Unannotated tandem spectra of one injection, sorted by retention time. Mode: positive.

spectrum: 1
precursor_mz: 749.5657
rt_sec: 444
MZ: [119.0976, 131.0891, 151.1149, 157.1060, 225.1186, 305.1553, 313.1903, 328.2140, 385.2295, 413.2324, 419.2440, 469.2854, 605.4094, 677.8663, 745.4938, 746.5023, 747.4818, 747.5208]
y: [239, 231, 231, 215, 231, 329, 223, 227, 329, 235, 284, 219, 321, 235, 309, 442, 999, 666]

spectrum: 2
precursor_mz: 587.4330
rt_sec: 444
MZ: [76.8773, 149.0563, 161.1018, 188.0828, 213.1353, 215.1286, 222.1976, 261.1460, 261.1746, 292.2022, 316.2318, 318.1879, 330.1623, 365.1534, 529.4037, 584.4007, 585.3789, 585.4148]
y: [361, 502, 299, 305, 310, 327, 339, 401, 435, 316, 316, 305, 327, 339, 999, 299, 564, 429]

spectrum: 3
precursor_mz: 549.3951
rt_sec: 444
MZ: [54.8909, 147.1251, 195.0682, 199.1162, 204.1594, 222.0049, 237.2262, 244.0651, 270.2473, 289.2463, 291.2044, 292.2063, 420.3318, 461.3770, 481.3570, 503.3849, 529.3488, 547.3671]
y: [276, 218, 268, 268, 218, 218, 232, 227, 241, 218, 245, 232, 241, 245, 223, 290, 281, 999]

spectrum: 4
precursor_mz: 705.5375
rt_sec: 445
MZ: [117.0707, 135.1214, 185.0531, 211.0993, 245.1350, 317.1387, 392.2575, 401.2437, 406.2836, 425.3452, 439.3996, 573.3655, 589.3607, 619.4050, 661.3280, 687.4349, 703.4927, 703.6686]
y: [245, 241, 229, 241, 237, 283, 233, 296, 233, 245, 258, 266, 250, 254, 237, 275, 999, 329]

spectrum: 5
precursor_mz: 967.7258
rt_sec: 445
MZ: [93.0750, 315.1854, 395.3265, 449.3200, 450.3247, 451.3348, 452.3264, 455.2247, 485.2500, 507.3799, 509.3779, 605.4160, 623.4113, 719.4656, 963.6465, 964.6890, 965.6314, 965.7144]
y: [205, 240, 258, 999, 477, 228, 267, 231, 596, 231, 222, 264, 356, 216, 302, 302, 504, 246]

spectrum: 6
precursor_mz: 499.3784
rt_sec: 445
MZ: [123.0868, 123.1265, 125.0927, 133.0682, 145.0940, 175.2067, 242.0562, 313.2643, 327.2841, 340.2933, 397.2595, 441.3557, 442.3546, 445.9516, 495.3533, 495.8445, 496.3356, 497.3472]
y: [295, 257, 366, 228, 285, 238, 257, 233, 285, 281, 228, 880, 295, 271, 243, 557, 999, 247]

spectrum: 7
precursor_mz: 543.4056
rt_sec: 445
MZ: [111.0900, 191.1030, 235.0962, 255.2058, 263.0548, 287.1701, 301.2253, 311.2928, 317.1974, 467.3399, 475.3256, 485.2495, 485.3464, 485.3837, 486.3756, 529.4379, 540.8602, 541.3653]
y: [656, 555, 474, 525, 515, 535, 545, 494, 525, 494, 555, 484, 595, 999, 737, 484, 595, 757]

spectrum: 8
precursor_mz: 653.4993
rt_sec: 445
MZ: [147.1131, 149.1486, 159.1129, 171.1219, 193.0681, 197.0842, 211.0940, 212.0980, 217.1019, 284.1573, 313.2700, 428.3608, 519.3286, 522.7557, 587.3251, 633.4396, 650.4300, 651.4495]
y: [291, 253, 224, 224, 236, 325, 999, 304, 219, 257, 261, 228, 228, 219, 219, 257, 291, 792]

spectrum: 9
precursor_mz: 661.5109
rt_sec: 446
MZ: [133.1037, 189.1725, 333.1609, 347.2317, 351.2838, 353.1955, 390.3457, 629.3729, 657.4726, 658.4243, 659.4509]
y: [233, 229, 336, 212, 477, 251, 244, 261, 212, 519, 999]

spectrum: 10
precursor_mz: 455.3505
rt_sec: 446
MZ: [105.0704, 129.0796, 140.8356, 159.1137, 161.1396, 163.1146, 177.1309, 177.1865, 197.1345, 203.1605, 217.1547, 229.1489, 259.0322, 313.2823, 357.2508, 410.3179, 416.1836, 442.2722]
y: [560, 680, 933, 600, 746, 653, 653, 639, 600, 653, 626, 586, 600, 600, 680, 600, 626, 999]

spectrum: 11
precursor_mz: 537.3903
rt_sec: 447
MZ: [55.8973, 97.0632, 122.0938, 137.0617, 157.0911, 196.0861, 207.0880, 209.0730, 209.1240, 217.1986, 247.2255, 267.1636, 271.2715, 272.2550, 281.1352, 401.2517, 518.3547, 535.3682]
y: [618, 595, 607, 595, 607, 738, 595, 690, 618, 701, 916, 618, 666, 630, 856, 642, 654, 999]

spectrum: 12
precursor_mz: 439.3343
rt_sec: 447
MZ: [50.9167, 105.0704, 107.0816, 110.1050, 121.0632, 132.0589, 146.1066, 151.1002, 170.9659, 205.1950, 221.8035, 250.2269, 259.8747, 264.2721, 309.2018, 325.9411, 437.2248, 437.3027]
y: [764, 843, 687, 796, 874, 999, 764, 811, 858, 687, 764, 858, 890, 858, 718, 702, 749, 843]

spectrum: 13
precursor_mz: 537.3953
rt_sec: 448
MZ: [66.0940, 123.0736, 133.1025, 157.0983, 163.0715, 179.1055, 191.1772, 206.9993, 209.0793, 225.1120, 237.1649, 342.1426, 354.3176, 401.2639, 402.2693, 411.3337, 477.2820, 535.3608]
y: [255, 225, 320, 229, 208, 225, 216, 246, 450, 216, 255, 255, 225, 333, 458, 225, 208, 999]

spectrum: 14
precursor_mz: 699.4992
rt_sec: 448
MZ: [139.0753, 195.1010, 226.9507, 261.1168, 321.2318, 337.1025, 373.2003, 401.2304, 403.2383, 428.3115, 438.3248, 483.3644, 563.3967, 585.4231, 609.4426, 617.4664, 696.4561, 697.4618]
y: [308, 165, 163, 174, 267, 189, 224, 746, 206, 165, 165, 203, 264, 192, 163, 174, 282, 999]

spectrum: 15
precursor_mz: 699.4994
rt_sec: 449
MZ: [153.1212, 167.0982, 169.0472, 185.1300, 226.9506, 313.2673, 317.1691, 337.1009, 343.2580, 347.2672, 401.2267, 402.2339, 445.2567, 453.3690, 469.3205, 695.4766, 696.4721, 697.4639]
y: [303, 198, 202, 202, 262, 270, 284, 419, 206, 202, 999, 382, 236, 240, 247, 412, 284, 752]

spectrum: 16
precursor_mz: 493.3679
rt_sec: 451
MZ: [55.0191, 68.0680, 76.9855, 90.9728, 138.1021, 171.1168, 181.0762, 183.0686, 201.1361, 206.1219, 210.0691, 372.4360, 453.3340, 454.3380, 455.2745, 490.3560, 491.3290, 491.3726]
y: [67, 71, 82, 68, 67, 68, 105, 73, 67, 60, 68, 68, 999, 211, 68, 75, 80, 137]

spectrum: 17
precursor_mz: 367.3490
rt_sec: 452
MZ: [95.0875, 105.0709, 115.0527, 117.0687, 128.0618, 130.0768, 131.0862, 133.1280, 143.0867, 145.1003, 147.1162, 157.0986, 159.1160, 161.1313, 170.1001, 171.1143, 247.2413, 255.2060]
y: [521, 605, 350, 999, 492, 394, 399, 325, 384, 802, 453, 350, 763, 340, 364, 369, 418, 359]

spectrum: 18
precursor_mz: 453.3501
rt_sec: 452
MZ: [95.0849, 105.0684, 119.0826, 150.1266, 157.1162, 175.1227, 191.1856, 194.0975, 195.1128, 197.0732, 203.1720, 241.7873, 245.1216, 342.4225, 380.2365, 382.0068, 395.2845, 451.3352]
y: [510, 608, 489, 782, 489, 489, 521, 489, 999, 543, 576, 554, 543, 608, 510, 608, 489, 500]

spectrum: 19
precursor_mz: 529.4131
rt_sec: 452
MZ: [91.0563, 111.0105, 119.0891, 133.1001, 137.0991, 140.0792, 154.1318, 161.1297, 163.0640, 206.1277, 239.1415, 278.1636, 326.2969, 398.9898, 449.3232, 450.3343, 527.3901, 529.4072]
y: [23, 20, 21, 19, 24, 19, 22, 21, 20, 21, 22, 24, 23, 20, 22, 20, 89, 999]

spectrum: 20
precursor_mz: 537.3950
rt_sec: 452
MZ: [131.1074, 135.0554, 137.1037, 140.9915, 183.9955, 184.8867, 196.0612, 205.0755, 211.0959, 217.1226, 235.1299, 267.1204, 275.2724, 351.2849, 375.2892, 383.0297, 385.2239, 535.3582]
y: [349, 328, 363, 370, 349, 349, 349, 342, 545, 356, 510, 817, 419, 573, 349, 342, 370, 999]

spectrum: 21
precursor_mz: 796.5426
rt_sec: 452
MZ: [160.9328, 265.1524, 345.2027, 365.1347, 379.2832, 407.3228, 450.3723, 501.2962, 577.4158, 591.3857, 605.4070, 705.5167, 792.9850, 793.4417, 793.5322, 794.0534, 794.4514, 794.5200]
y: [218, 218, 226, 341, 218, 218, 222, 230, 245, 314, 264, 256, 264, 234, 762, 448, 352, 999]

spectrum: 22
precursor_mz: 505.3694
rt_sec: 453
MZ: [109.0995, 170.8802, 181.0462, 187.1160, 219.0991, 223.1311, 237.9651, 247.1350, 249.1075, 261.9499, 267.1541, 301.3360, 427.3430, 438.1752, 464.3337, 497.8975, 503.3325, 503.3712]
y: [419, 428, 410, 410, 526, 428, 419, 419, 705, 455, 455, 491, 705, 419, 749, 428, 874, 999]

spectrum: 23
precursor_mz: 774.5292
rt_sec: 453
MZ: [136.8966, 184.0757, 188.1075, 195.8301, 226.9544, 237.1131, 313.2690, 337.0162, 397.3292, 397.4065, 398.3325, 505.3647, 517.4003, 592.5056, 770.4745, 771.5116, 772.4556, 772.5380]
y: [261, 334, 286, 253, 277, 241, 290, 233, 999, 233, 763, 318, 286, 253, 269, 673, 277, 632]

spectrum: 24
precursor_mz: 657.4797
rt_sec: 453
MZ: [146.0779, 193.1180, 217.1080, 223.0998, 227.1323, 255.0663, 305.1475, 361.2686, 401.2278, 447.3278, 454.3654, 529.4337, 640.4269, 653.9188, 654.4304, 655.3333, 655.4478, 655.4899]
y: [236, 294, 290, 254, 379, 263, 245, 254, 263, 268, 236, 317, 245, 241, 263, 245, 999, 437]

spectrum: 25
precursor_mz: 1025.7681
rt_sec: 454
MZ: [133.0706, 161.0969, 187.2085, 341.0586, 446.0570, 505.3517, 521.3386, 549.3768, 573.2888, 574.3140, 651.4521, 697.4636, 828.5375, 913.6247, 1021.6452, 1021.7454, 1022.6877, 1023.6601]
y: [461, 377, 447, 384, 377, 999, 468, 433, 405, 559, 384, 482, 384, 433, 433, 405, 468, 978]

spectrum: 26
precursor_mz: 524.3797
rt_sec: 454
MZ: [95.0604, 179.1054, 184.8974, 199.1779, 249.1522, 321.2520, 328.7582, 348.8587, 387.2491, 387.3106, 437.8586, 459.3225, 460.3420, 474.5705, 483.3359, 515.6508, 521.3879, 522.3769]
y: [316, 377, 305, 300, 311, 283, 277, 294, 305, 333, 294, 511, 355, 327, 305, 339, 999, 843]

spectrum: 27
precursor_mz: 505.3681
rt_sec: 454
MZ: [149.1121, 149.9827, 154.9623, 161.0589, 224.0957, 236.1615, 249.1154, 249.1490, 265.1392, 302.7388, 315.2666, 402.0379, 427.2502, 435.3364, 451.6895, 489.3347, 502.3665, 503.3469]
y: [562, 674, 737, 562, 637, 649, 924, 587, 587, 662, 574, 699, 699, 574, 587, 574, 624, 999]

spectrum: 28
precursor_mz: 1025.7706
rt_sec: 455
MZ: [184.0724, 226.9466, 305.1328, 349.1633, 495.3046, 505.3481, 539.3615, 549.3286, 549.3691, 561.3659, 573.3018, 589.3912, 591.4213, 621.4281, 1021.6701, 1022.7209, 1023.3862, 1023.6770]
y: [713, 653, 713, 693, 871, 841, 623, 663, 930, 683, 940, 792, 782, 792, 999, 663, 673, 841]

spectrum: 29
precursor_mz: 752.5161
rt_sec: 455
MZ: [74.0461, 166.0843, 267.1638, 325.2091, 353.3021, 354.3087, 365.1304, 462.9032, 505.3473, 709.4173, 745.8612, 748.5405, 749.4202, 749.5148, 750.4241, 750.4924, 750.5056, 750.5305]
y: [295, 268, 295, 364, 999, 400, 277, 327, 350, 323, 263, 277, 731, 922, 468, 673, 718, 486]

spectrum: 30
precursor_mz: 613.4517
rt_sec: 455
MZ: [122.9963, 142.9424, 185.1056, 197.0675, 199.1417, 221.1140, 315.1517, 345.1506, 347.0930, 354.3325, 354.7332, 359.1815, 407.1819, 523.2560, 562.3008, 610.4121, 611.4103, 611.4328]
y: [496, 536, 472, 416, 416, 408, 720, 440, 448, 432, 448, 703, 424, 416, 456, 840, 999, 823]

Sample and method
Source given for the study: LapTop
Mass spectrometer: maXis
Study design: 47 runs from 96-well plate positions, measured on a maXis instrument.
Project: LapTop v2
